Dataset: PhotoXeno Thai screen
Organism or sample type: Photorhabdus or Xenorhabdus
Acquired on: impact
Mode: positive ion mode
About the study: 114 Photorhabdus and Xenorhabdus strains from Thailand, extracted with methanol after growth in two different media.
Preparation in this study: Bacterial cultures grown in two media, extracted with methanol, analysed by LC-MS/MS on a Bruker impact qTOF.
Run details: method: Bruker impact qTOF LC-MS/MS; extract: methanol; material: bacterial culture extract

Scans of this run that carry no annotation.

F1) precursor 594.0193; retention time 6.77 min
# 25-100%
102.0664, 124.0794, 133.0854, 146.0938, 155.0981, 177.1123, 199.1253, 221.1385, 265.1649
# 0-25%
117.0900, 131.0695, 134.0901, 144.0744, 145.0722, 166.0890, 168.1067, 175.0966, 178.1148, 188.1035, 190.1205, 210.1156, 212.1333, 232.1291, 243.1528, 287.1785, 309.1916, 591.3251, 591.6664

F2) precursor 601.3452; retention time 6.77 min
# 25-100%
124.0799, 133.0856, 144.0750, 146.0931, 177.1127, 199.1266, 221.1380, 243.1529
# 0-25%
102.0653, 117.0923, 155.0997, 166.0907, 178.1156, 188.1056, 210.1161, 232.1286, 254.1413, 265.1638, 298.1661, 309.1911, 340.2594, 448.3646, 457.8233, 471.8472, 590.9415, 599.3369, 599.4333, 601.3367

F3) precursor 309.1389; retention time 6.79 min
# 25-100%
248.1306, 261.1388, 309.1421
# 0-25%
95.0846, 101.1061, 103.0533, 104.0515, 109.0993, 117.0583, 126.0914, 129.0566, 129.1018, 130.0647, 131.0680, 136.9731, 147.1134, 157.0756, 169.0759, 170.0841, 171.0902, 183.0918, 184.0958, 231.0959, 247.1228, 249.1342, 257.1976, 262.1438, 275.2084

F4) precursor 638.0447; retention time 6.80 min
# 25-100%
102.0665, 124.0798, 133.0853, 155.0986, 177.1123, 199.1257, 221.1386, 574.2635
# 0-25%
117.0902, 131.0697, 134.0887, 144.0763, 146.0932, 166.0897, 168.1067, 175.0961, 178.1161, 188.1030, 190.1210, 210.1163, 232.1304, 243.1517, 254.1417, 265.1650, 287.1772, 309.1907, 575.2676, 638.0393

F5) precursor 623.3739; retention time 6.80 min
# 25-100%
102.0664, 124.0801, 133.0855, 155.0984, 177.1120, 199.1250, 221.1388, 265.1643
# 0-25%
117.0901, 120.0804, 131.0695, 134.0879, 146.0932, 168.1078, 175.0979, 178.1158, 190.1201, 210.1176, 232.1284, 233.1650, 243.1520, 261.1606, 275.1703, 287.1759, 309.1889, 388.2555, 492.3177, 492.8190

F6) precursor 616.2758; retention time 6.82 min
# 25-100%
302.1494, 315.1370, 552.2823, 616.2786
# 0-25%
102.0663, 124.0792, 133.0858, 155.0975, 159.0926, 166.0918, 177.1130, 202.0530, 223.1454, 251.1394, 253.1195, 285.1215, 287.1432, 303.1522, 316.1437, 326.2445, 430.2010, 437.2181, 439.1979, 439.3283, 524.2847, 553.2852, 554.2878, 588.2870

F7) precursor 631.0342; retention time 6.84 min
# 25-100%
124.0801, 133.0854, 155.0992, 168.1065, 177.1119, 199.1252, 221.1386
# 0-25%
102.0667, 117.0894, 123.0583, 131.0682, 144.0759, 146.0931, 166.0900, 167.0872, 175.0953, 188.1032, 190.1195, 210.1182, 211.1110, 221.1180, 254.1425, 265.1673, 276.1547, 298.1727, 299.1690, 607.9330, 616.2777

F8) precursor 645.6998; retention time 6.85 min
# 25-100%
124.0801, 133.0854, 144.0764, 177.1123, 188.1032
# 0-25%
102.0659, 103.0381, 134.0888, 145.0724, 146.0933, 155.0983, 166.0902, 167.0922, 168.1075, 175.0954, 199.1248, 210.1152, 221.1380, 232.1287, 243.1530, 254.1421, 265.1657, 276.1553, 287.1694, 290.0468, 309.1913, 643.7037, 645.7001

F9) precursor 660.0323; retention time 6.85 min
# 25-100%
124.0801, 133.0857, 144.0760, 155.0986, 166.0905, 177.1126, 188.1035, 221.1389, 660.0357
# 0-25%
102.0663, 117.0900, 146.0927, 168.1075, 175.0958, 190.1213, 199.1249, 210.1175, 232.1291, 243.1518, 254.1410, 265.1649, 276.1552, 287.1729, 331.1954, 370.7892, 657.9377, 658.3852, 658.4347

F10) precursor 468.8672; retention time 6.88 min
# 25-100%
100.1110, 114.0905, 142.0858, 156.1019, 213.1599, 227.1754, 326.2440, 340.2597, 354.2752
# 0-25%
112.0864, 128.1066, 185.1650, 199.1806, 210.1485, 239.1866, 269.1866, 283.7187, 290.7244, 327.2470, 341.2630, 347.2678, 347.7700, 362.7950, 410.8174, 411.3178, 453.3430, 467.3586, 468.8711

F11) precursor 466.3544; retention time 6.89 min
# 25-100%
100.1110, 114.0904, 142.0860, 156.1015, 185.1650, 213.1596, 227.1760, 326.2438, 340.2600, 354.2754
# 0-25%
112.0858, 128.1062, 210.1480, 239.1862, 241.1915, 255.1707, 269.1862, 283.7186, 290.7260, 327.2476, 341.2626, 347.2686, 347.7693, 362.7948, 368.2913, 410.8178, 411.3213, 453.3439

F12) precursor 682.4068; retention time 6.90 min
# 25-100%
102.0664, 124.0798, 133.0852, 155.0989, 177.1126, 199.1250, 221.1385
# 0-25%
117.0901, 131.0693, 144.0762, 146.0933, 166.0897, 168.1075, 175.0964, 178.1173, 188.1030, 190.1199, 210.1158, 212.1323, 219.1228, 232.1295, 243.1510, 265.1645, 287.1786, 298.1688, 309.1927, 353.2169, 448.8497

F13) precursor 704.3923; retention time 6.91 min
# 25-100%
124.0801, 133.0853, 144.0765, 166.0902, 177.1123, 188.1029, 210.1153, 221.1390, 704.3983
# 0-25%
102.0668, 117.0896, 131.0689, 146.0928, 155.0984, 168.1068, 175.0970, 190.1199, 199.1248, 232.1292, 243.1522, 254.1432, 265.1657, 276.1559, 287.1717, 309.1916, 364.1526, 702.4097, 702.7468

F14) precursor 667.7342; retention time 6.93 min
# 25-100%
102.0663, 133.0854, 177.1117, 221.1384, 296.1971, 430.2010, 448.8495
# 0-25%
131.0692, 144.0770, 146.0925, 155.1009, 166.0888, 175.0988, 199.1252, 210.1151, 232.1265, 243.1481, 265.1660, 309.1917, 397.2397, 441.8410, 449.3494, 494.8481, 543.2863, 544.2859, 577.9334, 608.3934, 664.8661

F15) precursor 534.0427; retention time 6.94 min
# 25-100%
102.0664, 124.0799, 133.0853, 146.0933, 155.0986, 177.1121, 199.1254, 221.1385
# 0-25%
111.0718, 117.0902, 131.0698, 134.0886, 144.0760, 166.0901, 168.1071, 175.0960, 178.1156, 188.1030, 190.1202, 210.1163, 243.1513, 254.1429, 265.1654, 279.8408, 287.1771, 298.2120, 309.1907, 534.0475

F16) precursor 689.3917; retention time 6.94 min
# 25-100%
326.2442, 439.3276
# 0-25%
102.0662, 133.0853, 144.0774, 155.0979, 177.1117, 188.1023, 196.1333, 210.1162, 213.1589, 221.1377, 327.2460, 328.2527, 440.3303, 441.3306, 448.8495, 552.4114, 553.4143, 554.4172

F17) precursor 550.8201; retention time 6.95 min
# 25-100%
102.0663, 124.0798, 133.0853, 144.0763, 146.0932, 155.0985, 166.0898, 177.1122, 188.1033
# 0-25%
111.0719, 117.0902, 122.0626, 131.0700, 134.0882, 168.1069, 175.0955, 190.1205, 199.1250, 210.1164, 221.1386, 232.1299, 235.7925, 243.1484, 254.1422, 257.8147, 265.1454, 265.1652, 276.1558

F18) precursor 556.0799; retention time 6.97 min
# 25-100%
102.0662, 124.0798, 133.0853, 146.0932, 155.0982, 177.1122, 199.1254, 221.1385
# 0-25%
111.0716, 117.0902, 131.0697, 134.0888, 144.0760, 166.0900, 168.1070, 175.0969, 188.1032, 190.1197, 210.1165, 212.1330, 232.1295, 243.1508, 254.1427, 265.1646, 279.8393, 287.1753, 309.1905, 441.8407

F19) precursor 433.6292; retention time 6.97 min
# 25-100%
418.9695, 419.3033
# 0-25%
100.1113, 102.0665, 120.0797, 124.0796, 129.1017, 133.0857, 146.0933, 151.0857, 155.0996, 177.1109, 235.1081, 263.1015, 316.1286, 334.8976, 370.8390, 394.3363, 403.3441, 412.9651, 413.3003, 414.9682, 415.3017, 419.9716, 421.2911, 430.3265, 431.2293, 431.2620

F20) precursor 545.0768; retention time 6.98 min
# 25-100%
102.0664, 124.0797, 133.0852, 146.0932, 155.0986, 177.1121, 199.1249, 221.1385
# 0-25%
111.0716, 117.0902, 131.0696, 134.0889, 144.0766, 160.0424, 166.0901, 168.1069, 175.0966, 188.1041, 190.1202, 210.1165, 212.1341, 243.1519, 265.1644, 279.8403, 287.1759, 309.1911, 425.3124, 541.3116

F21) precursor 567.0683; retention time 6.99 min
# 25-100%
102.0665, 124.0796, 133.0854, 146.0934, 155.0986, 177.1123, 221.1387
# 0-25%
117.0899, 131.0697, 134.0890, 144.0763, 166.0898, 168.1069, 175.0960, 178.1160, 188.1035, 190.1200, 199.1251, 210.1161, 232.1302, 243.1518, 254.1430, 265.1651, 276.1552, 279.8400, 309.1915, 565.3711, 567.0667

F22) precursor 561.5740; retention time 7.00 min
# 25-100%
102.0665, 124.0802, 133.0853, 146.0933, 155.0986, 166.0899, 177.1122, 221.1385
# 0-25%
111.0717, 117.0899, 131.0694, 134.0890, 144.0766, 168.1072, 175.0965, 188.1033, 190.1207, 199.1249, 210.1159, 232.1300, 243.1510, 254.1421, 265.1641, 276.1560, 301.8415, 441.8415, 442.3422, 448.8489

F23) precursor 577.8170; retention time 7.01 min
# 25-100%
102.0663, 124.0799, 133.0854, 146.0933, 155.0985, 177.1123, 199.1254, 221.1384
# 0-25%
111.0715, 117.0901, 131.0697, 134.0892, 144.0765, 166.0902, 168.1067, 175.0961, 178.1159, 188.1036, 190.1199, 210.1165, 212.1331, 232.1296, 243.1519, 254.1421, 265.1649, 276.1564, 309.1905, 577.8218

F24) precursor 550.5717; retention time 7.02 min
# 25-100%
102.0662, 124.0798, 133.0855, 146.0941, 155.0985, 177.1120
# 0-25%
117.0900, 125.0505, 144.0758, 160.0420, 166.0897, 168.1068, 188.1042, 190.1194, 199.1253, 210.1161, 221.1398, 232.1298, 243.1506, 254.1433, 265.1650, 276.1565, 285.1493, 309.1904, 415.6748, 420.1586, 530.2628, 548.7998

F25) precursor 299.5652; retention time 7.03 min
# 25-100%
129.1019, 147.1125, 275.2079, 290.7260
# 0-25%
95.0842, 97.0990, 101.1063, 104.0512, 105.0689, 107.0839, 109.0999, 121.1017, 123.1165, 130.0860, 163.1714, 165.1647, 187.0483, 207.1733, 223.9429, 228.1707, 257.1970, 258.1826, 276.2100, 278.2491, 281.7195, 291.2293, 291.7267, 296.2584

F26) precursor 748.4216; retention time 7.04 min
# 25-100%
133.0857, 144.0757, 177.1127, 748.4233
# 0-25%
122.0631, 124.0821, 131.0697, 146.0928, 155.1000, 166.0915, 188.1030, 199.1238, 201.1123, 210.1152, 212.1335, 221.1374, 232.1308, 265.1623, 287.1785, 292.7208, 300.2306, 326.2437, 364.7829, 396.2091, 413.1832, 418.1950, 484.2150, 534.8934

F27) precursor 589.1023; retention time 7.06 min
# 25-100%
102.0663, 124.0797, 133.0852, 146.0930, 155.0986, 177.1122, 199.1251, 221.1382
# 0-25%
111.0717, 117.0897, 131.0696, 134.0891, 144.0757, 166.0898, 168.1069, 175.0966, 178.1150, 188.1035, 190.1199, 210.1156, 212.1326, 232.1300, 243.1517, 254.1422, 265.1646, 279.8408, 287.1754, 309.1909

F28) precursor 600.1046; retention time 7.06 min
# 25-100%
102.0663, 124.0798, 133.0853, 146.0932, 155.0985, 177.1122, 221.1387
# 0-25%
111.0718, 117.0899, 131.0693, 134.0887, 144.0764, 166.0900, 168.1067, 175.0966, 178.1155, 188.1032, 190.1199, 199.1250, 210.1165, 212.1331, 232.1299, 243.1514, 254.1421, 265.1643, 287.1763, 309.1893, 353.2166

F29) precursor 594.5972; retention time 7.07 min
# 25-100%
102.0664, 124.0799, 133.0852, 146.0930, 155.0986, 177.1123, 199.1250, 221.1387
# 0-25%
111.0710, 117.0901, 131.0690, 134.0887, 144.0762, 166.0901, 168.1070, 175.0968, 188.1028, 190.1199, 210.1168, 212.1329, 232.1298, 243.1508, 254.1426, 265.1646, 276.1555, 287.1710, 301.8427, 309.1892

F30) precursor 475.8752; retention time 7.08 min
# 25-100%
100.1110, 102.0663, 124.0799, 133.0854, 142.0861, 146.0929, 155.0986, 156.1011, 177.1125, 326.2440, 340.2589, 354.2745
# 0-25%
101.1139, 114.0901, 128.1063, 168.1078, 185.1649, 199.1247, 199.1821, 213.1603, 221.1389, 227.1759, 269.1862, 341.2628, 355.2784, 368.2891, 369.8014, 475.8776

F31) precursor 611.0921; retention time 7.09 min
# 25-100%
102.0663, 124.0798, 133.0854, 146.0932, 155.0986, 177.1123, 199.1252, 221.1386
# 0-25%
117.0903, 131.0701, 134.0884, 144.0763, 166.0900, 168.1069, 175.0963, 178.1150, 188.1031, 190.1202, 210.1165, 212.1337, 232.1297, 243.1514, 254.1424, 265.1648, 279.8405, 287.1769, 309.1923, 611.0923

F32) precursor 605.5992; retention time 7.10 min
# 25-100%
102.0662, 124.0802, 133.0855, 144.0765, 146.0930, 155.0986, 166.0898, 177.1125, 221.1386
# 0-25%
111.0717, 117.0901, 131.0703, 134.0891, 168.1067, 175.0963, 188.1034, 190.1187, 199.1248, 210.1167, 212.1323, 232.1299, 243.1508, 254.1435, 257.8157, 265.1645, 276.1583, 287.1733, 309.1888

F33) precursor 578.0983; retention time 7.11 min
# 25-100%
102.0661, 124.0798, 133.0853, 146.0935, 155.0986, 177.1118, 221.1389
# 0-25%
117.0904, 144.0765, 161.1172, 166.0894, 168.1072, 175.0979, 188.1046, 190.1182, 199.1247, 210.1166, 232.1301, 243.1516, 265.1638, 310.2131, 311.2166, 324.2286, 325.2310, 328.2231, 342.2394, 455.3214, 456.3277

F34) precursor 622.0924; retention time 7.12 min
# 25-100%
102.0664, 124.0797, 133.0853, 146.0931, 155.0986, 177.1122, 199.1253, 221.1383
# 0-25%
117.0905, 131.0694, 134.0890, 144.0764, 166.0906, 168.1070, 175.0959, 188.1030, 190.1203, 210.1165, 212.1332, 232.1302, 243.1517, 254.1430, 265.1646, 287.1752, 309.1909, 321.1293, 353.2166, 622.0982

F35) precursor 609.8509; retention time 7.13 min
# 25-100%
102.0664, 124.0800, 133.0854, 146.0932, 155.0981, 177.1122, 199.1251, 221.1386
# 0-25%
111.0713, 113.0580, 117.0892, 131.0688, 134.0884, 144.0761, 160.0430, 166.0904, 168.1072, 175.0960, 188.1029, 190.1194, 210.1162, 212.1330, 243.1510, 254.1430, 265.1645, 279.8397, 287.1772, 309.1919

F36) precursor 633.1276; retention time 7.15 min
# 25-100%
102.0663, 124.0798, 133.0852, 146.0931, 155.0986, 177.1121, 199.1255, 221.1384
# 0-25%
111.0717, 117.0902, 131.0697, 134.0888, 144.0764, 166.0901, 168.1071, 175.0969, 188.1031, 190.1203, 210.1169, 212.1338, 232.1297, 243.1512, 254.1433, 265.1650, 279.8406, 287.1761, 309.1912, 353.2164

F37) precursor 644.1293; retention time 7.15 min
# 25-100%
102.0663, 124.0797, 133.0853, 146.0933, 155.0984, 177.1121, 221.1385
# 0-25%
111.0714, 117.0899, 131.0697, 134.0886, 144.0764, 166.0896, 168.1070, 175.0958, 178.1148, 188.1032, 190.1195, 199.1251, 210.1167, 212.1331, 232.1287, 243.1513, 254.1427, 265.1646, 276.1554, 309.1900, 353.2171

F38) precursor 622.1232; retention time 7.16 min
# 25-100%
102.0667, 124.0794, 133.0851, 146.0932, 155.0981, 177.1122, 199.1250, 221.1381
# 0-25%
117.0906, 131.0694, 134.0886, 144.0757, 160.0418, 166.0893, 168.1074, 175.0957, 178.1157, 188.1031, 190.1200, 210.1161, 212.1326, 232.1288, 243.1509, 254.1422, 265.1653, 309.1918, 320.1265, 321.1289

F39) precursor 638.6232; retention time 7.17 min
# 25-100%
102.0664, 124.0797, 133.0850, 146.0934, 155.0984, 177.1124, 199.1244, 221.1380
# 0-25%
117.0899, 131.0700, 134.0894, 144.0761, 166.0898, 168.1067, 175.0961, 188.1031, 190.1203, 210.1163, 212.1328, 213.7914, 232.1286, 243.1512, 254.1432, 265.1646, 276.1559, 287.1718, 301.8426, 309.1904

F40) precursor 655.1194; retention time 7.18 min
# 25-100%
102.0662, 124.0798, 133.0851, 146.0930, 155.0986, 177.1122, 199.1254, 221.1383
# 0-25%
117.0900, 131.0694, 134.0891, 144.0765, 166.0897, 168.1066, 175.0959, 178.1149, 188.1029, 190.1201, 210.1167, 212.1328, 232.1293, 243.1509, 254.1423, 265.1642, 276.1546, 279.8408, 309.1909, 655.1158

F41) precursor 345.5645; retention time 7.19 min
# 25-100%
129.1015, 324.9000, 326.2133, 330.9038, 331.2365
# 0-25%
95.0839, 97.0990, 104.0526, 121.0994, 128.0697, 130.0862, 135.1157, 147.1122, 173.9851, 188.1091, 262.1648, 308.6966, 312.2911, 317.2068, 317.7017, 319.2098, 319.2307, 325.2346, 326.7141, 327.2167, 332.2169, 332.2387, 343.2361

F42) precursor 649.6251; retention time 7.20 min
# 25-100%
102.0663, 124.0798, 133.0853, 146.0933, 155.0989, 177.1122, 199.1252, 221.1389
# 0-25%
117.0903, 131.0700, 144.0756, 166.0904, 168.1066, 175.0959, 178.1164, 188.1029, 190.1197, 210.1151, 212.1334, 219.1208, 232.1278, 243.1515, 254.1420, 265.1638, 276.1548, 287.1715, 309.1916, 371.7931

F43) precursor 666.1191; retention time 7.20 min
# 25-100%
102.0664, 124.0798, 133.0853, 146.0934, 155.0984, 177.1123, 221.1383
# 0-25%
117.0904, 131.0700, 134.0885, 144.0768, 166.0903, 168.1069, 175.0963, 178.1153, 188.1030, 190.1196, 199.1250, 210.1161, 212.1333, 232.1294, 243.1511, 254.1422, 265.1642, 287.1742, 309.1900, 353.2157, 666.1219

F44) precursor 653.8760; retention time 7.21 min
# 25-100%
102.0662, 124.0796, 133.0853, 146.0930, 155.0988, 177.1120, 199.1251, 221.1386, 243.1506
# 0-25%
113.0586, 117.0903, 131.0689, 144.0765, 166.0906, 168.1071, 188.1033, 190.1199, 212.1334, 232.1308, 265.1644, 287.1751, 309.1900, 326.2433, 353.2185, 371.7946, 439.3267, 649.4883, 650.4943

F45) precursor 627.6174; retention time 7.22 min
# 25-100%
102.0665, 124.0794, 133.0852, 146.0936, 155.0976, 168.1078, 177.1124, 199.1252, 221.1380
# 0-25%
113.0589, 117.0900, 144.0761, 166.0897, 188.1034, 190.1185, 210.1173, 212.1315, 232.1299, 243.1515, 265.1458, 265.1656, 279.8408, 306.7394, 309.1887, 326.2431, 340.2559, 349.1951, 371.7927

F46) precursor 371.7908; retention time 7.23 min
# 25-100%
129.1013, 363.2805, 363.7829, 371.7939
# 0-25%
97.0995, 101.1063, 130.0853, 130.1050, 147.1126, 195.1490, 212.1749, 250.1840, 257.1965, 258.1809, 268.1655, 275.2082, 276.2110, 285.1924, 294.2765, 312.2889, 313.2924, 354.2755, 354.7763, 362.7883, 364.2830, 368.2653, 368.9595, 369.2932

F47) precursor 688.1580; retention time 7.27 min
# 25-100%
102.0664, 124.0794, 133.0852, 146.0924, 155.0987, 177.1123, 199.1248, 221.1391, 326.2429, 371.7946
# 0-25%
117.0901, 131.0699, 134.0880, 144.0765, 166.0904, 168.1067, 175.0953, 188.1034, 190.1200, 210.1161, 232.1301, 243.1508, 254.1427, 265.1642, 309.1897, 353.2166, 372.2960, 439.3278

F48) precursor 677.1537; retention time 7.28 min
# 25-100%
102.0659, 124.0801, 133.0854, 146.0928, 155.0992, 177.1128, 221.1387
# 0-25%
117.0890, 131.0693, 134.0891, 144.0763, 157.0860, 166.0905, 168.1063, 188.1033, 190.1171, 199.1241, 210.1144, 232.1306, 243.1515, 265.1656, 287.1758, 309.1867, 326.2445, 353.2158, 371.7951, 439.3303, 557.3002

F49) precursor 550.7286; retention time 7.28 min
# 25-100%
102.0666, 124.0792, 133.0850, 146.0934, 155.0982, 177.1121
# 0-25%
111.0731, 117.0903, 131.0694, 134.0887, 144.0764, 166.0898, 168.1073, 178.1153, 190.1193, 199.1263, 210.1154, 212.1298, 221.1381, 232.1296, 243.1508, 252.1561, 265.1642, 309.1911, 312.2282, 326.2442, 420.1595, 527.3653

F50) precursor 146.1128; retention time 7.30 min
# 25-100%
103.0544, 104.0582, 131.0486
# 0-25%
95.0489, 98.9577, 101.0019, 102.0472, 104.0066, 105.0446, 106.9743, 108.9510, 109.9268, 111.0410, 112.9764, 116.0493, 116.9083, 117.0007, 117.0570, 120.9040, 128.0493, 131.9552, 144.0815

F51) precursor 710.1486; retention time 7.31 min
# 25-100%
124.0795, 133.0850, 146.0931, 155.0982, 177.1120, 221.1383, 326.2444
# 0-25%
102.0663, 113.0577, 117.0912, 131.0701, 134.0884, 144.0768, 166.0905, 168.1068, 188.1032, 190.1188, 199.1261, 210.1168, 212.1354, 232.1304, 243.1519, 254.1435, 265.1625, 309.1903, 327.2456, 439.3275, 440.3302
